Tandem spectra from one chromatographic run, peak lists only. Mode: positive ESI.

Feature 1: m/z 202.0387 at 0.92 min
#mz, height
155.0794, 100
118.0659, 97
146.0618, 61
130.0686, 57
115.0522, 47
143.0717, 42
132.0795, 29
170.0602, 29
129.0178, 27
144.0764, 26
138.0249, 26
188.0682, 24
159.0903, 23
86.0944, 21

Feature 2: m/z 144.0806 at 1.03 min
#mz, height
144.0786, 100
127.0352, 20
84.0804, 16
117.0602, 16
91.0508, 15
88.0229, 14
128.0079, 8
101.0158, 7
99.0441, 7
119.9941, 6
131.0502, 5
97.8803, 4

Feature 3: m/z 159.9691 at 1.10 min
#mz, height
143.0140, 100
144.0782, 69
118.9421, 27
123.9490, 17
97.9721, 15
128.9470, 14
134.0952, 13
125.9641, 13
146.0390, 12
109.0321, 12
122.0068, 11
139.9818, 11
85.0118, 10
117.9321, 9

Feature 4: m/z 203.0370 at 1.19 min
#mz, height
127.0378, 100
188.0691, 18
172.0652, 10
128.0425, 9
87.0979, 8
126.0325, 7
115.0885, 7
135.9564, 7
146.9702, 6
130.0647, 6
133.9700, 5
130.9618, 5
197.1030, 5
160.0368, 5

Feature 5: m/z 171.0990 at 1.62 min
#mz, height
171.0990, 100
160.0657, 10
139.1121, 9
161.0668, 9
76.9801, 7
143.9760, 7
126.0894, 7
142.9498, 6
143.1153, 6
116.0223, 6
78.9960, 5
125.9854, 5
124.1126, 4

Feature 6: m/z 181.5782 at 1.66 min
#mz, height
121.0619, 100
113.0357, 53
122.0402, 40
164.0657, 19
90.9434, 16
145.9681, 16
111.0902, 15
113.9620, 15
95.0526, 13
131.9743, 13
110.0683, 12
112.0523, 12
96.0952, 11
124.0260, 11

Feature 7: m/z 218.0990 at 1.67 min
#mz, height
122.0413, 100
161.0647, 70
113.0367, 70
170.0699, 28
207.0539, 24
189.0448, 22
84.9606, 15
152.0582, 13
104.0316, 12
161.0141, 12
97.0664, 11
179.0234, 8
143.0003, 7
201.1026, 5

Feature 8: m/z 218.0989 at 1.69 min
#mz, height
122.0405, 100
113.0358, 90
161.0649, 67
170.0692, 67
207.0550, 23
189.0437, 22
104.0323, 21
97.0611, 17
179.0216, 17
142.9991, 12
171.0332, 12
84.9593, 11
115.0746, 11
120.9800, 8

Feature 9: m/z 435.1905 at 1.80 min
#mz, height
339.1330, 100
321.1213, 63
293.1261, 57
207.0546, 36
189.0422, 34
179.0584, 28
247.1221, 20
161.0493, 19
225.0630, 19
143.0370, 18
303.1105, 18
171.0323, 17
84.9592, 16
255.0817, 13

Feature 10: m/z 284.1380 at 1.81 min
#mz, height
170.0704, 100
218.0992, 46
161.0659, 38
207.0538, 37
189.0445, 33
243.0549, 18
227.1446, 17
128.9859, 14
113.0375, 14
261.0588, 13
146.9950, 12
155.0678, 12
115.0751, 11
122.0450, 10

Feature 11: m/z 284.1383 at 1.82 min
#mz, height
170.0691, 100
218.0966, 97
161.0628, 81
189.0434, 77
207.0583, 70
155.0677, 51
227.1380, 44
243.0553, 43
261.0624, 40
115.0772, 38
110.9738, 35
171.0296, 34
128.9864, 32
146.9954, 27

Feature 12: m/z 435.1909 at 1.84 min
#mz, height
339.1338, 100
321.1240, 62
293.1287, 58
207.0536, 24
143.0368, 20
179.0577, 16
171.0344, 12
303.1089, 12
189.0441, 11
161.0479, 11
225.0638, 11
275.1163, 11
211.1443, 10
227.1411, 10

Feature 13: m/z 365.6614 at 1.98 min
#mz, height
136.0754, 100
145.0612, 56
308.1474, 53
172.1092, 43
86.0980, 35
323.6577, 27
317.1042, 27
140.0716, 24
253.1171, 23
361.7177, 22
171.1120, 21
326.1734, 21
98.9789, 20
363.1976, 20

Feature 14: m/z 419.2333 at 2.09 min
#mz, height
245.0937, 100
146.0283, 64
187.1042, 53
197.0999, 38
273.0896, 30
244.1282, 27
186.1291, 23
127.0857, 21
115.0870, 19
417.6979, 19
417.7265, 19
173.0922, 18
84.0467, 17
97.0747, 17

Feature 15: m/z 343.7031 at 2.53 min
#mz, height
229.1550, 100
142.0975, 32
214.1297, 30
156.0948, 16
169.1087, 14
112.0863, 12
230.1577, 12
186.1351, 11
127.0861, 11
120.0808, 9
311.1838, 8
197.1034, 7
155.0812, 7
157.1076, 5

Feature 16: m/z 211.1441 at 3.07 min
#mz, height
211.1454, 100
114.0923, 10
183.1491, 8
86.0969, 7
166.0854, 7
133.0571, 7
191.1557, 6
151.0770, 6
80.0489, 5
98.0503, 5
155.1492, 5
82.0657, 5
153.0999, 5
154.0730, 5

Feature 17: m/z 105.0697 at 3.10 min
#mz, height
105.0715, 100
103.0541, 19
79.0490, 11

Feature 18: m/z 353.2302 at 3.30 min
#mz, height
351.2084, 100
351.2516, 78
159.1214, 71
196.1024, 64
247.2238, 60
331.1286, 60
334.1879, 60
116.0689, 59
291.0458, 59
310.0896, 53
333.1539, 53
307.1532, 50
321.2052, 50
188.0771, 48

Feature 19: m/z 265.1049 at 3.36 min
#mz, height
265.1050, 100
193.0865, 10
207.0345, 10
255.1124, 7
182.0293, 7
225.0495, 7
125.0900, 6
148.0345, 6
170.1251, 6
186.0416, 6
153.0523, 6
245.0523, 6
141.0202, 5
135.0668, 5

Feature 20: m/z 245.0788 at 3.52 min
#mz, height
245.0800, 100
120.0819, 31
154.0761, 28
140.0455, 11
224.0826, 11
232.1202, 11
207.0788, 10
155.1091, 9
132.1019, 9
112.0272, 9
219.1403, 8
227.0753, 8
86.0951, 8
225.0266, 8

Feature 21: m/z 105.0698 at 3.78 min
#mz, height
105.0698, 100
105.0422, 5

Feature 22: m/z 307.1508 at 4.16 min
#mz, height
307.1533, 100
237.9994, 10
138.0648, 9
265.1496, 9
139.0350, 8
163.0256, 8
234.1464, 7
305.1868, 6
305.2190, 6
143.0652, 5
227.2078, 5
287.0907, 5
136.1224, 4
132.9799, 4

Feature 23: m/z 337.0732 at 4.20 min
#mz, height
337.0762, 100
335.2221, 31
152.9491, 18
221.9772, 14
153.0206, 14
175.0156, 14
132.0016, 13
150.8944, 13
135.0075, 12
282.2805, 12
84.9583, 12
245.0420, 12
275.1532, 12
331.0894, 12

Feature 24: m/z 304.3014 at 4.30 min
#mz, height
91.0578, 100
212.2510, 90
212.2394, 77
257.0367, 71
151.9310, 69
244.0022, 62
152.9723, 60
245.1269, 58
253.0606, 56
281.1324, 56
207.0499, 52
272.0458, 52
113.0585, 50
140.9828, 50

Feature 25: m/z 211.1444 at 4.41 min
#mz, height
211.1465, 100
86.0965, 12
200.0438, 6
183.1530, 6
186.9753, 5
155.1529, 5
184.1500, 5
84.9632, 4
143.1023, 4
143.9973, 4
156.1310, 4
149.9418, 4
138.1283, 4
185.1670, 4

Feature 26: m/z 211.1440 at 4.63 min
#mz, height
211.1457, 100
183.1498, 8
189.9513, 4
149.0106, 4
86.0957, 4
166.1228, 4
169.0167, 4
98.9964, 4
156.9762, 4
189.0873, 4
98.0571, 3
165.1017, 3
155.1572, 3
155.1435, 3

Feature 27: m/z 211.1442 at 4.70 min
#mz, height
211.1455, 100
86.0973, 11
86.0592, 4
153.0223, 4
154.0766, 4
188.9358, 4
131.0306, 4
135.1140, 4
170.0949, 4
183.1531, 3
100.0743, 3

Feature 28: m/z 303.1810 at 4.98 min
#mz, height
303.1809, 100
121.0147, 33
153.0006, 18
137.0087, 15
125.0615, 14
275.0964, 14
223.1177, 14
221.0971, 13
155.0244, 13
172.0147, 13
178.0635, 12
201.0051, 12
251.0662, 11
301.0767, 11

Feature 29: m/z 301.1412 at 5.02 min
#mz, height
301.1432, 100
245.0781, 21
250.9850, 11
88.0731, 10
184.0109, 10
149.9408, 9
256.8769, 9
289.1403, 9
145.0555, 8
201.9515, 8
299.0559, 8
95.0868, 8
216.0882, 8
259.1234, 8

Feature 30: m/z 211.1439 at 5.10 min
#mz, height
211.1455, 100
86.0953, 15
154.0718, 11
98.0583, 11
85.1043, 8
183.1508, 8
175.1015, 7
155.0781, 5
95.0826, 5
153.0661, 5
84.9590, 4
128.9832, 4

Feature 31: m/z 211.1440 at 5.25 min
#mz, height
211.1463, 100
98.0594, 14
86.0982, 10
188.9792, 6
125.9950, 6
178.0359, 6
97.9902, 5
126.1232, 5
143.9999, 5
194.0120, 5
115.9990, 4
127.0883, 4
195.0939, 4
183.1411, 4

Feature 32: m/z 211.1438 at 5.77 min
#mz, height
211.1463, 100
86.0981, 13
150.1388, 10
154.0762, 9
125.9855, 8
86.0578, 7
136.1239, 7
166.1281, 7
126.0319, 6
183.1355, 6
139.1298, 6
98.0578, 5
114.0921, 4

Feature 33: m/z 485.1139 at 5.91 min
#mz, height
485.1121, 100
289.0222, 5
409.1003, 4
200.1021, 4
375.1386, 4
418.0042, 4
96.9269, 4
91.0799, 3
443.3088, 3
184.8830, 3
223.0613, 3
298.1240, 3
416.4293, 3
290.9768, 3

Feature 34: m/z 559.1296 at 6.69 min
#mz, height
559.1299, 100
197.1122, 8
235.9076, 8
225.0443, 8
219.8756, 6
207.0340, 6
228.0346, 6
372.0992, 6
374.1077, 6
520.9563, 6
225.0629, 6
373.1017, 6
538.9911, 6
250.9949, 5

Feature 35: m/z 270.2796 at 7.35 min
#mz, height
270.2809, 100
85.1017, 12
137.0639, 10
80.9465, 9
111.1155, 7
115.9647, 7
216.0230, 6
232.1261, 6
184.9882, 6

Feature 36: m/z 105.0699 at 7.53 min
#mz, height
105.0708, 100
104.1232, 14
104.0966, 11
104.1082, 9
104.0711, 8

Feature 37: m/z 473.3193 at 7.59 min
#mz, height
417.2514, 100
361.1945, 96
305.1274, 70
473.3177, 50
249.0660, 44
418.2575, 29
250.0717, 16
362.1942, 14
173.0328, 11
363.1967, 10
117.0693, 9
204.0507, 9
90.9765, 9
132.1009, 8

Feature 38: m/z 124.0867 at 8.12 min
#mz, height
124.0846, 100
80.0485, 10
106.0729, 8
105.0441, 5

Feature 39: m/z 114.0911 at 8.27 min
#mz, height
114.0912, 100
99.0048, 7

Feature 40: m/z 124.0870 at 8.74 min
#mz, height
124.0867, 100
83.0638, 5

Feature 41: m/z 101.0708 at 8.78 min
#mz, height
101.0726, 100
89.0019, 14
97.0103, 14

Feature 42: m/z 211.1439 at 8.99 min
#mz, height
211.1454, 100
98.0601, 14
154.0751, 11
95.0074, 6
138.1210, 5
135.0838, 5
166.1225, 5
183.1463, 4
100.9654, 4

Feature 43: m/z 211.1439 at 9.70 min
#mz, height
211.1461, 100
165.1350, 17
156.1621, 15
153.1538, 15
123.1143, 14
207.9294, 7
151.1472, 7
166.1228, 6

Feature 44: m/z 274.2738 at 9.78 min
#mz, height
274.2758, 100
106.0860, 16
107.9712, 13
84.0852, 11
256.2727, 6
204.9809, 6

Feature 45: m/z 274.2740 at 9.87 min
#mz, height
164.9950, 100
233.0750, 100
256.2603, 100
121.1011, 74
226.1126, 74
229.1572, 74
80.9468, 48
254.2379, 44
94.0616, 41

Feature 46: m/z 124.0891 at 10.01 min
#mz, height
124.0897, 100
83.0634, 17
82.0649, 11
116.9743, 8
107.0635, 8
106.0688, 6

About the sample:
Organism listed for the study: Homo sapiens
Instrument: maXis
Preparation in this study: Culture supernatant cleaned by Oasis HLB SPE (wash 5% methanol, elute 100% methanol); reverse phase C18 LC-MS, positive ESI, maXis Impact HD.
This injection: strain: Propionibacterium acnes HL005PA3; method: C18 reverse phase, positive ESI, maXis Impact HD; medium: reinforced clostridial medium; setting: anaerobic; extract: SPE, 100% methanol elution; material: culture supernatant
Data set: HMP cultures full set
